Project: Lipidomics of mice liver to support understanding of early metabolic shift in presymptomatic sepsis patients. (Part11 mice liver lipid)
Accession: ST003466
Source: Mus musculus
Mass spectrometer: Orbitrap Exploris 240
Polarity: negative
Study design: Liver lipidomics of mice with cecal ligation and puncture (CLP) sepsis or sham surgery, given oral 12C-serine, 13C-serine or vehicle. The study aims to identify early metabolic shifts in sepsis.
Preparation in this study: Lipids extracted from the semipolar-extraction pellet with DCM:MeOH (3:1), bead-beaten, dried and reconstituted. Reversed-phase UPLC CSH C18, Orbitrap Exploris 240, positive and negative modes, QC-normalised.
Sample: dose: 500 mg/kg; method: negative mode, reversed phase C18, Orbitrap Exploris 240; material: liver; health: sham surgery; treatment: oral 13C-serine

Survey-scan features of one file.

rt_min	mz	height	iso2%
8.43	727.108	1.0e5	51
8.44	818.158	1.4e5	40
8.44	838.491	1.4e5	-
8.45	219.845	4.7e5	-
8.45	221.842	3.2e5	-
8.45	215.868	2.7e5	-
8.45	217.866	2.0e5	-
8.45	748.309	1.8e5	-
8.45	229.920	1.7e5	-
8.45	255.822	1.3e5	-
8.45	502.138	1.3e5	-
8.45	212.911	1.1e5	-
8.45	492.109	1.1e5	-
8.45	209.834	1.0e5	-
8.45	231.917	1.0e5	-
8.45	263.889	8.7e4	-
8.46	840.575	6.1e5	18
8.46	870.481	5.0e5	19
8.46	816.576	2.6e5	-
8.46	860.470	1.2e5	-
8.46	854.510	9.2e4	-
8.47	876.498	2.6e5	23
8.47	798.482	1.8e5	-
8.47	1006.455	1.4e5	-
8.47	1000.438	1.1e5	-
8.47	944.484	9.5e4	-
8.48	938.467	3.0e5	-
8.48	772.528	2.5e5	-
8.48	902.496	9.3e4	-
8.49	854.591	3.9e5	-
8.49	953.122	1.6e5	66
8.49	494.106	9.6e4	-
8.51	1097.086	2.4e5	91
8.52	773.532	1.3e5	-
8.58	207.837	2.7e5	-
8.60	205.840	2.6e5	-
8.66	242.943	4.3e5	-
8.66	812.581	1.7e5	-
8.69	832.510	1.4e5	20
8.69	748.528	1.1e5	-
8.70	878.591	1.3e5	-
8.70	894.481	9.4e4	24
8.71	576.863	9.4e4	-
8.72	1007.145	1.7e5	88
8.73	294.885	1.2e5	-
8.73	752.523	9.5e4	22
8.73	638.834	9.1e4	-
8.80	816.575	6.9e5	17
8.81	884.563	1.0e5	-
8.83	838.596	2.0e5	15
8.83	257.819	1.3e5	-
8.85	440.889	2.5e5	-
8.85	372.901	2.1e5	-
8.86	887.565	1.7e5	16
8.90	508.876	1.4e5	-
8.90	321.904	9.3e4	-
8.91	774.325	2.5e5	88
8.91	310.931	2.1e5	-
8.92	784.354	1.1e5	69
8.92	778.321	8.9e4	-
8.93	775.458	1.9e5	-
8.95	703.497	1.2e5	-
8.95	771.484	9.3e4	-
8.95	920.457	8.7e4	-
8.96	790.500	2.1e5	15
8.97	1085.128	6.5e5	-
8.97	1247.102	1.4e5	95
8.98	854.590	3.5e5	15
8.98	607.328	2.3e5	-
8.98	852.470	1.8e5	-
8.98	1013.088	1.1e5	80
8.98	274.960	9.2e4	-
8.99	565.281	1.0e5	-
9.00	776.600	2.1e5	-
9.00	996.081	1.2e5	-
9.00	1009.128	1.0e5	-
9.01	306.937	1.7e5	-
9.01	1139.511	9.9e4	-
9.01	949.589	9.0e4	-
9.02	1076.537	4.4e5	29
9.02	1014.566	4.4e5	22
9.02	930.554	2.4e5	41
9.02	822.153	1.6e5	-
9.02	1066.511	1.5e5	-
9.02	504.135	9.9e4	-
9.02	1030.538	9.8e4	-
9.02	271.921	8.9e4	-
9.03	868.562	4.6e5	41
9.03	775.596	3.9e5	-
9.03	1144.525	2.4e5	33
9.03	936.550	2.3e5	56
9.03	1007.123	2.0e5	-
9.03	1006.121	1.9e5	-
9.03	895.582	1.9e5	22
9.03	962.553	1.8e5	-
9.03	1206.495	1.6e5	-
9.03	998.524	1.4e5	57
9.03	992.571	1.3e5	46
9.03	1082.554	1.3e5	-
9.03	461.116	1.2e5	-
9.03	1031.546	1.1e5	-
9.03	491.359	1.1e5	-
9.04	202.079	6.3e5	-
9.04	1026.159	4.3e5	-
9.04	977.171	3.1e5	-
9.04	978.171	3.1e5	46
9.04	970.203	2.8e5	71
9.04	252.997	2.7e5	-
9.04	203.087	1.9e5	-
9.04	313.078	1.3e5	-
9.04	1012.569	1.0e5	-
9.04	1212.512	1.0e5	-
9.04	951.233	9.9e4	-
9.04	1071.169	9.7e4	-
9.04	863.162	9.6e4	-
9.04	655.069	9.1e4	54
9.05	907.207	6.6e5	75
9.05	943.184	4.8e5	107
9.05	1027.159	4.5e5	36
9.05	953.122	2.2e5	86
9.05	1138.507	1.5e5	-
9.05	465.246	1.1e5	-
9.05	934.204	1.1e5	48
9.05	981.115	9.8e4	62
9.05	1067.514	8.9e4	62
9.06	1025.155	4.1e5	-
9.06	271.007	1.8e5	-
9.06	820.511	1.2e5	25
9.06	1004.537	9.8e4	-
9.08	889.197	1.4e5	74
9.08	998.090	1.1e5	-
9.08	933.204	9.4e4	-
9.08	608.330	8.6e4	-
9.10	748.528	6.9e5	13
9.10	791.542	1.0e5	-
9.11	904.606	1.2e5	-
9.11	956.121	1.1e5	-
9.11	838.559	1.0e5	-
9.12	308.908	8.8e4	-
9.13	766.539	3.6e5	30
9.13	976.505	1.2e5	-
9.14	261.892	1.5e5	-
9.15	846.547	2.9e5	17
9.15	914.535	1.1e5	-
9.16	908.517	1.6e5	-
9.18	775.458	1.1e5	-
9.20	774.325	1.4e5	-
9.22	570.847	1.3e5	-
9.23	378.918	1.6e5	-
9.24	776.322	1.2e5	-
9.33	226.966	9.1e4	-
9.35	854.591	2.3e5	22
9.35	790.539	2.2e5	20
9.36	341.049	4.6e5	-
9.40	254.957	1.7e5	-
9.41	228.960	2.4e5	-
9.41	248.960	1.1e5	-
9.41	211.949	1.0e5	-
9.41	1060.482	9.5e4	-
9.42	740.523	1.4e5	-
9.43	204.974	2.4e5	-
9.43	698.512	1.4e5	-
9.43	825.473	1.3e5	-
9.43	1133.482	1.1e5	-
9.43	946.503	9.7e4	-
9.44	940.549	6.5e5	20
9.44	1070.508	3.3e5	-
9.44	862.534	3.2e5	-
9.44	924.509	2.4e5	-
9.44	1008.539	2.1e5	-
9.44	918.554	1.9e5	-
9.44	857.541	1.7e5	-
9.44	966.550	1.2e5	-
9.45	1086.129	5.5e5	59
9.45	1085.128	5.0e5	-
9.45	1064.491	2.4e5	36
9.45	936.539	2.1e5	-
9.45	956.523	1.8e5	-
9.45	993.497	1.0e5	-
9.45	1087.491	9.1e4	-
9.45	1024.511	8.8e4	-
9.46	728.523	3.1e5	23
9.46	821.565	2.6e5	-
9.46	888.537	2.5e5	-
9.46	1004.527	1.4e5	-
9.46	991.508	1.3e5	-
9.46	1200.467	1.3e5	-
9.46	940.490	1.1e5	-
9.46	1018.494	1.1e5	-
9.46	753.513	9.7e4	-
9.46	1063.489	9.6e4	-
9.46	1122.451	9.0e4	-
9.47	990.166	3.2e5	-
9.47	796.547	3.1e5	-
9.47	822.154	2.1e5	-
9.47	1071.512	1.8e5	-
9.47	1009.546	1.5e5	-
9.47	919.558	1.5e5	-
9.47	1019.503	1.3e5	-
9.48	934.216	2.8e5	-
